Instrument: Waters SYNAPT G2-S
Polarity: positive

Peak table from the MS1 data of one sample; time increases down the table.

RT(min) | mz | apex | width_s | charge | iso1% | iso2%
3.45 | 424.196 | 5.9e2 | 7 | - | - | -
3.45 | 283.166 | 5.7e2 | 13 | - | - | -
3.45 | 245.094 | 5.6e2 | 8 | - | - | -
3.45 | 235.143 | 5.5e2 | 17 | - | - | -
3.45 | 230.102 | 5.1e2 | 21 | - | - | -
3.45 | 125.107 | 5.1e2 | 32 | - | - | -
3.45 | 238.144 | 5.0e2 | 23 | - | - | -
3.45 | 250.143 | 4.9e2 | 24 | - | - | -
3.47 | 493.280 | 1.8e3 | 21 | - | - | -
3.47 | 193.098 | 1.2e3 | 21 | - | - | -
3.47 | 174.149 | 1.2e3 | 17 | - | - | -
3.47 | 136.076 | 1.1e3 | 20 | - | - | -
3.47 | 285.117 | 1.1e3 | 13 | - | - | -
3.47 | 170.081 | 1.1e3 | 26 | - | - | -
3.47 | 269.149 | 9.4e2 | 19 | - | - | -
3.47 | 263.084 | 9.3e2 | 23 | - | - | -
3.47 | 835.238 | 8.9e2 | 22 | 1 | 64 | -
3.47 | 259.165 | 5.8e2 | 16 | - | - | -
3.47 | 416.264 | 5.5e2 | 27 | - | - | -
3.47 | 238.068 | 5.0e2 | 15 | - | - | -
3.48 | 308.104 | 2.1e3 | 10 | - | - | -
3.48 | 133.064 | 1.5e3 | 10 | - | - | -
3.48 | 310.212 | 1.4e3 | 9 | - | - | -
3.48 | 515.536 | 1.4e3 | 32 | - | - | -
3.48 | 339.124 | 8.6e2 | 10 | - | - | -
3.48 | 615.403 | 8.2e2 | 20 | - | - | -
3.48 | 285.126 | 8.2e2 | 10 | - | - | -
3.48 | 189.052 | 7.9e2 | 15 | - | - | -
3.48 | 305.161 | 7.4e2 | 23 | - | - | -
3.48 | 154.123 | 7.3e2 | 20 | - | - | -
3.48 | 268.165 | 6.9e2 | 14 | - | - | -
3.48 | 285.112 | 6.7e2 | 9 | - | - | -
3.48 | 328.211 | 5.4e2 | 12 | - | - | -
3.50 | 123.044 | 2.6e3 | 9 | - | - | -
3.50 | 441.114 | 1.7e3 | 9 | 1 | 25 | -
3.50 | 309.109 | 1.2e3 | 7 | - | - | -
3.50 | 267.101 | 1.1e3 | 9 | - | - | -
3.50 | 133.065 | 1.1e3 | 10 | - | - | -
3.50 | 191.144 | 6.5e2 | 16 | - | - | -
3.50 | 255.101 | 5.7e2 | 8 | - | - | -
3.50 | 226.180 | 4.8e2 | 29 | - | - | -
3.53 | 419.133 | 2.1e3 | 8 | 1 | 29 | -
3.53 | 487.062 | 1.3e3 | 10 | - | - | -
3.53 | 305.303 | 1.2e3 | 39 | - | - | -
3.53 | 365.101 | 8.4e2 | 7 | - | - | -
3.53 | 216.123 | 7.7e2 | 14 | - | - | -
3.53 | 167.081 | 7.5e2 | 22 | - | - | -
3.53 | 234.133 | 6.5e2 | 11 | - | - | -
3.53 | 423.197 | 4.9e2 | 17 | - | - | -
3.55 | 834.238 | 1.8e3 | 39 | - | - | -
3.55 | 107.049 | 1.7e3 | 12 | - | - | -
3.55 | 154.086 | 1.2e3 | 30 | - | - | -
3.55 | 319.135 | 1.1e3 | 12 | - | - | -
3.55 | 471.088 | 8.9e2 | 9 | - | - | -
3.55 | 283.126 | 8.6e2 | 16 | - | - | -
3.55 | 255.066 | 8.2e2 | 9 | - | - | -
3.55 | 282.145 | 7.4e2 | 21 | - | - | -
3.55 | 154.072 | 7.1e2 | 19 | - | - | -
3.55 | 119.049 | 6.5e2 | 12 | - | - | -
3.55 | 326.145 | 6.4e2 | 18 | - | - | -
3.55 | 304.165 | 5.7e2 | 12 | - | - | -
3.56 | 147.044 | 2.5e3 | 9 | - | - | -
3.56 | 237.149 | 1.9e3 | 9 | 1 | 20 | -
3.56 | 268.117 | 1.4e3 | 20 | - | - | -
3.56 | 137.071 | 9.2e2 | 18 | - | - | -
3.56 | 687.199 | 9.0e2 | 15 | - | - | -
3.56 | 553.293 | 6.5e2 | 19 | - | - | -
3.56 | 226.107 | 5.9e2 | 18 | - | - | -
3.56 | 139.086 | 4.9e2 | 13 | - | - | -
3.58 | 181.102 | 1.1e3 | 23 | - | - | -
3.58 | 223.169 | 8.3e2 | 6 | - | - | -
3.58 | 373.241 | 6.5e2 | 17 | - | - | -
3.58 | 255.064 | 5.7e2 | 14 | - | - | -
3.58 | 273.048 | 5.4e2 | 13 | - | - | -
3.60 | 266.150 | 1.3e3 | 9 | - | - | -
3.60 | 252.135 | 5.6e2 | 7 | - | - | -
3.61 | 198.071 | 9.2e2 | 18 | - | - | -
3.61 | 197.078 | 7.8e2 | 21 | - | - | -
3.63 | 190.050 | 8.9e2 | 6 | - | - | -
3.63 | 199.063 | 8.0e2 | 19 | - | - | -
3.63 | 274.164 | 6.7e2 | 19 | - | - | -
3.65 | 165.066 | 1.5e3 | 16 | - | - | -
3.65 | 213.087 | 9.8e2 | 20 | - | - | -
3.67 | 166.105 | 1.5e3 | 19 | - | - | -
3.67 | 158.423 | 6.5e2 | 12 | - | - | -
3.67 | 236.056 | 6.5e2 | 16 | - | - | -
3.67 | 324.227 | 5.0e2 | 5 | - | - | -
3.68 | 112.112 | 9.4e2 | 28 | - | - | -
3.68 | 158.429 | 5.7e2 | 14 | - | - | -
3.72 | 191.045 | 1.3e3 | 18 | - | - | -
3.72 | 140.107 | 1.2e3 | 30 | - | - | -
3.72 | 151.039 | 1.1e3 | 9 | - | - | -
3.72 | 197.117 | 8.0e2 | 17 | - | - | -
3.72 | 112.050 | 7.2e2 | 16 | - | - | -
3.72 | 138.103 | 5.9e2 | 11 | - | - | -
3.72 | 302.149 | 5.8e2 | 15 | - | - | -
3.73 | 158.136 | 5.1e2 | 9 | - | - | -
3.75 | 162.055 | 1.1e3 | 9 | - | - | -
3.75 | 155.046 | 7.9e2 | 9 | - | - | -
3.75 | 269.009 | 5.3e2 | 30 | - | - | -
3.75 | 160.097 | 5.0e2 | 16 | - | - | -
3.77 | 144.081 | 2.3e3 | 8 | 1 | 14 | -
3.77 | 181.086 | 2.2e3 | 9 | - | - | -
3.77 | 209.056 | 1.8e3 | 19 | 1 | 15 | -
3.77 | 237.149 | 1.7e3 | 8 | 1 | 19 | -
3.77 | 256.103 | 1.7e3 | 16 | - | - | -
3.77 | 135.080 | 9.5e2 | 10 | 1 | 17 | -
3.77 | 217.097 | 8.9e2 | 9 | - | - | -
3.77 | 287.091 | 6.6e2 | 9 | - | - | -
3.77 | 154.061 | 6.2e2 | 17 | - | - | -
3.77 | 343.150 | 6.0e2 | 14 | - | - | -
3.77 | 363.162 | 5.8e2 | 9 | - | - | -
3.80 | 290.991 | 5.8e2 | 11 | - | - | -
3.81 | 379.136 | 1.2e3 | 9 | 1 | 22 | -
3.81 | 114.091 | 9.0e2 | 11 | - | - | -
3.81 | 149.060 | 7.7e2 | 44 | - | - | -
3.81 | 285.146 | 6.6e2 | 11 | - | - | -
3.81 | 167.070 | 6.6e2 | 20 | - | - | -
3.83 | 433.112 | 2.1e3 | 9 | 1 | 25 | -
3.83 | 267.058 | 1.5e3 | 18 | - | - | -
3.83 | 335.110 | 1.0e3 | 10 | 1 | 28 | -
3.85 | 103.054 | 9.7e2 | 11 | - | - | -
3.85 | 423.161 | 9.4e2 | 11 | - | - | -
3.85 | 411.198 | 6.6e2 | 10 | 1 | 42 | -
3.87 | 177.164 | 1.2e3 | 10 | - | - | -
3.87 | 155.045 | 6.7e2 | 13 | - | - | -
3.87 | 471.068 | 5.7e2 | 6 | - | - | -
3.87 | 179.045 | 5.6e2 | 17 | - | - | -
3.88 | 399.126 | 5.6e2 | 7 | - | - | -
3.90 | 178.050 | 1.8e3 | 12 | - | - | -
3.90 | 201.066 | 1.5e3 | 10 | 1 | 18 | -
3.90 | 132.044 | 1.0e3 | 12 | - | - | -
3.90 | 151.085 | 7.0e2 | 14 | - | - | -
3.90 | 268.301 | 5.9e2 | 14 | - | - | -
3.92 | 263.102 | 1.8e3 | 8 | 1 | 19 | -
3.92 | 463.993 | 1.2e3 | 10 | - | - | -
3.92 | 221.092 | 1.1e3 | 8 | - | - | -
3.92 | 144.417 | 8.8e2 | 6 | - | - | -
3.92 | 177.054 | 7.2e2 | 18 | - | - | -
3.93 | 179.118 | 2.5e3 | 20 | 1 | 13 | -
3.93 | 157.076 | 2.3e3 | 8 | - | - | -
3.93 | 130.065 | 2.1e3 | 6 | - | - | -
3.93 | 203.081 | 1.9e3 | 9 | 1 | 14 | -
3.93 | 245.092 | 1.6e3 | 8 | 1 | 13 | -
3.93 | 175.087 | 1.4e3 | 7 | - | - | -
3.93 | 118.065 | 1.2e3 | 31 | - | - | -
3.93 | 323.194 | 1.1e3 | 8 | 1 | 24 | -
3.93 | 158.060 | 8.0e2 | 8 | - | - | -
3.93 | 299.054 | 7.2e2 | 14 | 1 | 25 | -
3.93 | 305.160 | 5.0e2 | 8 | - | - | -
3.95 | 114.066 | 5.8e2 | 12 | - | - | -
3.95 | 144.403 | 5.6e2 | 21 | - | - | -
3.95 | 163.041 | 5.5e2 | 16 | - | - | -
3.97 | 294.057 | 1.7e3 | 11 | 1 | 16 | 17
3.97 | 146.060 | 1.4e3 | 12 | 1 | 15 | -
3.97 | 183.061 | 1.2e3 | 12 | - | - | -
3.99 | 188.071 | 2.4e3 | 12 | 1 | 18 | -
3.99 | 309.178 | 2.2e3 | 11 | 1 | 19 | -
3.99 | 382.149 | 1.3e3 | 9 | 1 | 31 | -
3.99 | 186.077 | 8.4e2 | 14 | - | - | -
3.99 | 275.197 | 5.2e2 | 13 | - | - | -
4.00 | 297.146 | 8.2e2 | 15 | - | - | -
4.00 | 244.079 | 7.9e2 | 13 | - | - | -
4.00 | 123.117 | 5.5e2 | 10 | - | - | -
4.02 | 156.042 | 1.8e3 | 9 | - | - | -
4.02 | 283.163 | 1.5e3 | 9 | - | - | -
4.02 | 267.137 | 8.5e2 | 12 | - | - | -
4.02 | 242.070 | 7.6e2 | 8 | - | - | -
4.02 | 144.335 | 6.1e2 | 9 | - | - | -
4.02 | 186.076 | 5.9e2 | 17 | - | - | -
4.02 | 346.221 | 5.5e2 | 14 | - | - | -
4.02 | 144.420 | 5.0e2 | 9 | - | - | -
4.02 | 262.184 | 4.8e2 | 14 | - | - | -
4.04 | 162.022 | 8.0e2 | 16 | - | - | -
4.04 | 144.320 | 5.6e2 | 10 | - | - | -
4.04 | 174.113 | 4.8e2 | 20 | - | - | -
4.07 | 144.368 | 1.2e3 | 7 | - | - | -
4.07 | 144.311 | 5.8e2 | 17 | - | - | -
4.07 | 151.088 | 5.1e2 | 6 | - | - | -
4.07 | 144.348 | 5.0e2 | 15 | - | - | -
4.08 | 238.093 | 1.2e3 | 13 | - | - | -
4.08 | 144.364 | 7.3e2 | 14 | - | - | -
4.08 | 256.048 | 6.4e2 | 15 | - | - | -
4.08 | 135.030 | 6.1e2 | 11 | - | - | -
4.08 | 220.082 | 5.7e2 | 16 | - | - | -
4.08 | 144.409 | 5.4e2 | 22 | - | - | -
4.10 | 279.133 | 2.5e3 | 14 | - | - | -
4.10 | 102.055 | 1.4e3 | 28 | - | - | -
4.10 | 505.095 | 8.7e2 | 7 | - | - | -
4.10 | 136.039 | 8.3e2 | 14 | - | - | -
4.10 | 380.134 | 8.0e2 | 11 | - | - | -
4.12 | 516.116 | 1.4e3 | 4 | - | - | -
4.12 | 128.071 | 1.0e3 | 17 | - | - | -
4.12 | 452.154 | 9.1e2 | 11 | 1 | 29 | -
4.12 | 134.060 | 8.8e2 | 13 | - | - | -
4.12 | 254.150 | 8.3e2 | 10 | - | - | -
4.12 | 107.049 | 7.1e2 | 15 | - | - | -
4.12 | 265.120 | 6.8e2 | 16 | 1 | 26 | -
4.12 | 179.049 | 6.7e2 | 5 | - | - | -
4.12 | 210.112 | 6.6e2 | 11 | - | - | -
4.12 | 144.415 | 6.6e2 | 14 | - | - | -
4.12 | 144.344 | 5.9e2 | 12 | - | - | -
4.12 | 173.131 | 5.9e2 | 18 | - | - | -
4.12 | 144.432 | 5.8e2 | 12 | - | - | -
4.12 | 158.129 | 5.0e2 | 18 | - | - | -
4.12 | 182.080 | 5.0e2 | 7 | - | - | -
4.12 | 223.076 | 4.9e2 | 6 | - | - | -
4.13 | 165.055 | 1.5e3 | 12 | - | - | -
4.13 | 137.060 | 9.2e2 | 6 | - | - | -
4.13 | 178.086 | 7.0e2 | 13 | - | - | -
4.13 | 144.357 | 6.5e2 | 23 | - | - | -
4.13 | 156.102 | 6.1e2 | 24 | - | - | -
4.13 | 144.374 | 6.1e2 | 20 | - | - | -
4.13 | 144.427 | 5.8e2 | 11 | - | - | -
4.15 | 184.097 | 1.5e3 | 14 | - | - | -
4.15 | 144.386 | 8.5e2 | 15 | - | - | -
4.15 | 181.061 | 8.2e2 | 11 | - | - | -
4.15 | 149.096 | 6.4e2 | 16 | - | - | -
4.15 | 144.181 | 5.5e2 | 19 | - | - | -
4.15 | 254.069 | 5.1e2 | 12 | - | - | -
4.17 | 241.086 | 1.4e3 | 12 | - | - | -
4.17 | 189.124 | 9.7e2 | 11 | - | - | -
4.17 | 144.379 | 8.2e2 | 14 | - | - | -
4.17 | 414.005 | 6.3e2 | 12 | - | - | -
4.17 | 222.098 | 5.8e2 | 17 | - | - | -
4.17 | 269.149 | 5.5e2 | 10 | - | - | -
4.19 | 417.116 | 6.9e2 | 12 | - | - | -
4.19 | 184.060 | 5.1e2 | 9 | - | - | -
4.19 | 235.166 | 4.9e2 | 15 | - | - | -
4.20 | 130.086 | 8.2e2 | 15 | - | - | -
4.20 | 189.127 | 6.6e2 | 21 | - | - | -
4.20 | 285.101 | 6.2e2 | 10 | - | - | -
4.20 | 175.148 | 5.8e2 | 14 | - | - | -
4.20 | 209.117 | 5.7e2 | 24 | - | - | -
4.20 | 144.390 | 5.6e2 | 6 | - | - | -
4.20 | 527.046 | 5.6e2 | 16 | - | - | -
4.22 | 162.055 | 2.6e3 | 12 | - | - | -
4.22 | 202.107 | 2.6e3 | 12 | - | - | -
4.22 | 350.123 | 1.9e3 | 14 | 1 | 23 | -
4.22 | 148.097 | 1.9e3 | 15 | - | - | -
4.22 | 172.097 | 1.5e3 | 11 | - | - | -
4.22 | 242.186 | 9.8e2 | 3 | - | - | -
4.22 | 175.108 | 8.7e2 | 10 | - | - | -
4.22 | 152.034 | 8.2e2 | 11 | - | - | -
4.22 | 133.102 | 7.9e2 | 12 | - | - | -
4.22 | 202.053 | 7.7e2 | 15 | - | - | -
4.22 | 231.135 | 7.3e2 | 14 | - | - | -
4.22 | 213.124 | 6.3e2 | 14 | - | - | -
4.22 | 241.110 | 6.1e2 | 7 | - | - | -
4.22 | 174.091 | 5.8e2 | 14 | - | - | -
4.22 | 192.032 | 5.6e2 | 15 | - | - | -
4.22 | 259.097 | 5.5e2 | 19 | - | - | -
4.22 | 286.139 | 5.4e2 | 7 | - | - | -
4.22 | 183.043 | 5.0e2 | 12 | - | - | -
4.22 | 261.144 | 5.0e2 | 11 | - | - | -
4.22 | 219.135 | 4.9e2 | 14 | - | - | -
4.22 | 253.118 | 4.9e2 | 7 | - | - | -
4.24 | 378.085 | 2.2e3 | 14 | 1 | 20 | -
4.24 | 171.076 | 1.8e3 | 13 | - | - | -
4.24 | 181.133 | 1.2e3 | 10 | - | - | -
4.24 | 196.083 | 1.1e3 | 14 | - | - | -
4.24 | 133.032 | 9.4e2 | 9 | - | - | -
4.24 | 132.138 | 9.2e2 | 4 | - | - | -
4.24 | 144.066 | 7.9e2 | 29 | - | - | -
4.24 | 132.065 | 7.2e2 | 18 | - | - | -
4.24 | 207.138 | 6.3e2 | 13 | - | - | -
4.24 | 124.076 | 6.0e2 | 14 | - | - | -
4.24 | 226.155 | 5.6e2 | 4 | - | - | -
4.24 | 315.064 | 5.5e2 | 7 | - | - | -
4.24 | 289.139 | 5.5e2 | 12 | - | - | -
4.24 | 180.087 | 5.1e2 | 13 | - | - | -
4.25 | 129.055 | 1.1e3 | 14 | - | - | -
4.25 | 228.098 | 9.7e2 | 11 | - | - | -
4.25 | 307.121 | 8.1e2 | 4 | - | - | -
4.25 | 224.113 | 6.7e2 | 16 | - | - | -
4.25 | 243.134 | 6.3e2 | 16 | - | - | -
4.25 | 245.150 | 6.2e2 | 10 | - | - | -
4.25 | 272.062 | 5.9e2 | 11 | - | - | -
4.27 | 240.109 | 2.3e3 | 29 | - | - | -
4.27 | 112.076 | 1.8e3 | 13 | - | - | -
4.27 | 447.091 | 1.3e3 | 18 | - | - | -
4.27 | 217.118 | 9.3e2 | 13 | - | - | -
4.27 | 153.139 | 9.2e2 | 11 | - | - | -
4.27 | 154.050 | 8.0e2 | 15 | - | - | -
4.27 | 310.126 | 7.6e2 | 7 | - | - | -
4.27 | 199.108 | 7.0e2 | 11 | - | - | -
4.27 | 252.039 | 6.9e2 | 11 | - | - | -
4.27 | 156.032 | 6.5e2 | 12 | - | - | -
4.27 | 210.043 | 6.1e2 | 14 | - | - | -
4.27 | 158.081 | 5.9e2 | 12 | - | - | -
4.27 | 163.059 | 5.8e2 | 11 | - | - | -
4.27 | 166.098 | 5.3e2 | 8 | - | - | -
4.29 | 206.102 | 2.0e3 | 10 | 1 | 19 | -
4.29 | 125.071 | 1.0e3 | 14 | - | - | -
4.29 | 310.129 | 9.1e2 | 11 | 1 | 31 | -
4.29 | 138.022 | 8.9e2 | 14 | - | - | -
4.31 | 271.060 | 2.3e3 | 16 | - | - | -
4.31 | 813.600 | 1.9e3 | 5 | 2 | 51 | -
4.31 | 150.056 | 1.6e3 | 23 | - | - | -
4.31 | 240.159 | 1.3e3 | 8 | - | - | -
4.31 | 188.091 | 9.7e2 | 12 | - | - | -
4.31 | 398.032 | 9.1e2 | 14 | - | - | -
4.31 | 123.044 | 8.9e2 | 18 | - | - | -
4.31 | 751.595 | 8.2e2 | 6 | 1 | 72 | -
4.31 | 477.101 | 7.2e2 | 13 | - | - | -
4.31 | 215.117 | 6.7e2 | 6 | - | - | -
4.31 | 122.060 | 6.3e2 | 15 | - | - | -
4.31 | 228.051 | 4.9e2 | 13 | - | - | -
4.33 | 164.071 | 2.1e3 | 22 | 1 | 14 | 15
4.33 | 688.585 | 2.1e3 | 6 | 1 | 59 | -
4.33 | 187.075 | 2.0e3 | 7 | - | - | -
4.33 | 330.059 | 1.9e3 | 15 | 1 | 16 | -
4.33 | 437.104 | 1.5e3 | 7 | 1 | 19 | -
4.33 | 562.116 | 1.3e3 | 6 | - | - | -
4.33 | 274.079 | 1.2e3 | 19 | - | - | -
4.33 | 177.103 | 1.2e3 | 5 | - | - | -
4.33 | 433.111 | 1.1e3 | 7 | 1 | 27 | -
4.33 | 610.182 | 1.0e3 | 21 | 1 | 22 | -
4.33 | 558.125 | 1.0e3 | 8 | - | - | -
4.33 | 494.165 | 9.4e2 | 6 | - | - | -
4.33 | 812.145 | 9.0e2 | 7 | - | - | -
4.33 | 139.050 | 8.7e2 | 12 | - | - | -
4.33 | 312.088 | 7.0e2 | 6 | - | - | -
4.33 | 687.132 | 6.4e2 | 7 | - | - | -
4.33 | 243.113 | 5.6e2 | 13 | - | - | -
4.33 | 163.039 | 5.1e2 | 12 | - | - | -
4.33 | 689.084 | 4.9e2 | 9 | 1 | 67 | -
4.35 | 183.113 | 1.9e3 | 9 | - | - | -
4.35 | 523.045 | 7.1e2 | 14 | - | - | -
4.35 | 684.205 | 7.1e2 | 19 | - | - | -
4.35 | 611.183 | 7.1e2 | 13 | - | - | -
4.35 | 180.102 | 5.3e2 | 7 | - | - | -
4.35 | 279.095 | 4.9e2 | 12 | - | - | -
4.37 | 179.005 | 2.6e3 | 7 | - | - | -
4.37 | 164.094 | 1.4e3 | 4 | - | - | -
4.37 | 574.121 | 9.6e2 | 7 | 1 | 48 | -
4.37 | 398.034 | 5.5e2 | 4 | - | - | -
4.39 | 100.075 | 1.1e3 | 5 | - | - | -
4.39 | 128.107 | 8.8e2 | 5 | - | - | -
4.39 | 170.062 | 4.8e2 | 4 | - | - | -
4.40 | 332.133 | 2.0e3 | 14 | 1 | 19 | -
4.40 | 449.106 | 6.3e2 | 19 | - | - | -
4.42 | 458.471 | 1.9e3 | 23 | - | - | -
4.42 | 431.097 | 1.8e3 | 7 | 1 | 32 | -
4.42 | 120.102 | 1.3e3 | 3 | - | - | -
4.42 | 222.161 | 6.0e2 | 7 | - | - | -
4.44 | 274.118 | 1.9e3 | 4 | - | - | -
4.44 | 218.139 | 1.6e3 | 6 | 1 | 25 | -
4.44 | 133.076 | 1.3e3 | 16 | - | - | -
4.44 | 152.071 | 6.5e2 | 25 | - | - | -
4.44 | 102.091 | 5.1e2 | 4 | - | - | -
4.45 | 486.502 | 1.2e3 | 24 | 1 | 36 | -
4.45 | 284.331 | 8.8e2 | 22 | - | - | -
4.45 | 759.219 | 6.6e2 | 13 | - | - | -
4.45 | 550.626 | 6.5e2 | 17 | 1 | 30 | -
4.45 | 161.107 | 4.8e2 | 10 | - | - | -
4.47 | 168.150 | 1.1e3 | 5 | - | - | -
4.47 | 181.096 | 5.1e2 | 8 | - | - | -
4.47 | 615.400 | 5.1e2 | 14 | - | - | -
4.49 | 362.368 | 1.0e3 | 20 | - | - | -
4.49 | 391.207 | 5.2e2 | 3 | - | - | -
4.51 | 684.201 | 1.3e3 | 13 | - | - | -
4.51 | 128.042 | 1.0e3 | 20 | - | - | -
4.51 | 228.170 | 9.9e2 | 4 | - | - | -
4.51 | 279.091 | 5.5e2 | 9 | - | - | -
4.51 | 211.144 | 5.3e2 | 4 | - | - | -
4.52 | 514.534 | 1.9e3 | 21 | 1 | 38 | 11
4.52 | 149.021 | 1.4e3 | 11 | - | - | -
4.52 | 758.220 | 1.3e3 | 13 | - | - | -
4.52 | 334.338 | 1.1e3 | 22 | 1 | 12 | -
4.52 | 685.202 | 1.0e3 | 14 | 1 | 71 | 28
4.52 | 760.219 | 1.0e3 | 13 | 1 | 45 | 23
4.52 | 428.189 | 9.6e2 | 11 | - | - | -
4.52 | 268.300 | 9.5e2 | 19 | - | - | -
4.52 | 305.186 | 8.6e2 | 7 | - | - | -
4.52 | 254.149 | 6.9e2 | 6 | - | - | -
4.54 | 356.266 | 8.7e2 | 14 | - | - | -
4.54 | 206.117 | 8.0e2 | 7 | - | - | -
4.54 | 141.066 | 7.9e2 | 10 | - | - | -
4.54 | 833.238 | 5.7e2 | 14 | - | - | -
4.56 | 240.268 | 1.1e3 | 21 | 1 | 20 | -
4.56 | 100.075 | 1.0e3 | 5 | - | - | -
4.56 | 124.112 | 6.7e2 | 5 | - | - | -
4.56 | 307.201 | 5.9e2 | 5 | - | - | -
4.56 | 157.061 | 5.7e2 | 13 | - | - | -
4.56 | 832.240 | 5.6e2 | 15 | - | - | -
4.57 | 239.139 | 1.8e3 | 8 | 1 | 24 | -
4.57 | 212.103 | 1.3e3 | 9 | - | - | -
4.57 | 326.087 | 7.9e2 | 22 | - | - | -
4.57 | 459.474 | 7.9e2 | 19 | - | - | -
4.57 | 186.112 | 6.1e2 | 6 | - | - | -
4.60 | 174.112 | 2.0e3 | 11 | - | - | -
4.60 | 373.273 | 1.6e3 | 14 | 1 | 29 | -
4.60 | 319.201 | 1.3e3 | 5 | - | - | -
4.60 | 226.144 | 1.3e3 | 13 | - | - | -
4.60 | 120.044 | 6.7e2 | 9 | - | - | -
4.60 | 275.102 | 6.5e2 | 5 | - | - | -
4.60 | 237.160 | 6.1e2 | 6 | - | - | -
4.62 | 160.037 | 1.6e3 | 8 | - | - | -
4.62 | 204.123 | 1.3e3 | 4 | - | - | -
